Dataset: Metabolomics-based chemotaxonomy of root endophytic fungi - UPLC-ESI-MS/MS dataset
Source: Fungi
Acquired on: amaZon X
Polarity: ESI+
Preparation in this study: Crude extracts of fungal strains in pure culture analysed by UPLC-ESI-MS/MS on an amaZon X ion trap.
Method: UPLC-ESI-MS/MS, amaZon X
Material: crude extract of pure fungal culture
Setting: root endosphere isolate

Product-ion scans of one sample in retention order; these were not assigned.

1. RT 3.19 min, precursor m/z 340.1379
308.0754	10000
237.0030	2771
309.0624	1304
222.0215	1060
177.0171	406
276.0009	348

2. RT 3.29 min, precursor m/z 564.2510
306.0268	10000
323.0276	4878
350.9954	3364
349.9583	3066
305.0316	3040
519.9946	3020
307.0196	2335
443.9711	1437
368.0334	1234
487.9977	1190
290.9838	1175
292.0235	873
323.9900	811
276.9844	626
304.0692	613
275.9887	467
322.0152	413
476.0193	395
324.9149	319
348.0152	307
273.9748	306

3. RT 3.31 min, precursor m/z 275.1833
171.0446	10000
153.0315	3457
125.0630	3057
127.1005	2898
245.0754	659
172.0414	614

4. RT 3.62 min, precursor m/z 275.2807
171.0400	10000
153.0346	2820
125.0393	2529
127.0704	1996
144.0447	502
266.0859	457
200.8631	396
171.9951	358
126.0582	357
183.0087	311

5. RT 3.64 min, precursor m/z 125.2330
124.1156	10000

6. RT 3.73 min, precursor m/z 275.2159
171.0078	10000
125.0639	3516
153.0287	2120
127.0872	1473
255.0266	664
203.1465	508
172.0690	431
244.8867	407
153.9475	400
111.0438	396
144.0582	351

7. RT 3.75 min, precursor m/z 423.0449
403.0045	10000
195.0111	7637
210.9911	3933
404.0827	3135
385.0407	1968
192.9892	1000
195.9261	874
224.9749	659
180.0001	658
387.1071	577
406.0294	564
375.0927	558
379.0654	544
342.9953	453
386.0329	446
211.9311	432
339.1036	428
405.0931	414
225.9359	408
376.9631	363
219.0848	329
252.9820	316
335.9726	308

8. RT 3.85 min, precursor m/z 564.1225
306.0023	10000
323.0104	3896
349.9895	3743
350.9860	3315
307.0194	3306
519.9952	2771
305.0559	2191
487.9775	1495
290.9740	1378
324.0314	1294
444.0270	1030
291.9816	952
276.0211	948
367.9821	875
276.9999	843
347.9141	539
544.0057	512
303.9997	403
395.1201	399
292.9890	381
245.9979	356
186.0415	343
335.9403	341
392.9277	322
215.9315	320
395.9930	318
519.4693	313

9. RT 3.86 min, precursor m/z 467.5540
423.1397	10000
448.1735	7759
449.0385	3999
379.1258	2695
424.1883	2428
425.0401	2423
242.8969	1663
380.0733	1389
299.0018	1257
405.1970	1199
396.9910	1156
389.1215	1150
458.7094	1078
348.9906	1058
345.1472	1047
433.0514	1034
139.0842	995
390.3970	962
449.3112	950
429.9678	942
451.1014	930
367.2405	923
378.1781	900
419.9906	883
195.0200	882
410.2728	866
230.9901	838
199.1870	826

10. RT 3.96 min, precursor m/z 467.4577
423.1592	10000
424.1469	2856
449.9665	2622
380.3708	2130
448.1221	2072
381.9593	2047
252.8968	2028
361.0540	2007
421.1383	1357
272.9962	1239
386.2404	1175
175.1155	1006
406.8665	980
291.8030	955
451.1537	901
348.0533	897
317.0010	878
368.8969	860
261.2179	829
301.0244	826
152.9781	796
379.2066	793
425.9595	770
452.8653	715
406.1487	669
449.2218	638
333.6572	598
295.0217	594

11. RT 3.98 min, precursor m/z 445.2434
133.0698	10000
357.1440	6226
177.0766	5933
401.1971	5684
295.1171	5083
239.0671	4861
251.0843	4722
145.0912	4707
427.0846	4602
215.0851	3689
425.0524	3560
189.0080	3364
339.1306	3018
195.0672	2627
383.1752	2302
275.0182	1949
426.0829	1854
233.0234	1658
207.0721	1517
221.0469	1504
406.9952	1299
283.1380	1166
360.0447	1035
358.1776	923
320.0508	916
269.1701	904
234.1440	782
402.2611	726

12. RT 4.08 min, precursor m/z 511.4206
467.1774	10000
492.1685	6821
418.0872	3611
405.1645	2595
341.8672	2585
491.3528	2581
421.2012	2405
468.1888	1879
449.2636	1697
381.0921	1694
345.8035	1660
287.1171	1632
195.0786	1400
313.0217	1339
317.1469	1329
435.1266	1248
340.8721	1218
241.1156	1110
493.1765	1063
340.7177	1030
208.9281	969
451.2408	873
379.1782	831
388.9594	810
428.0217	809
229.0218	804
423.1031	800
191.0844	735
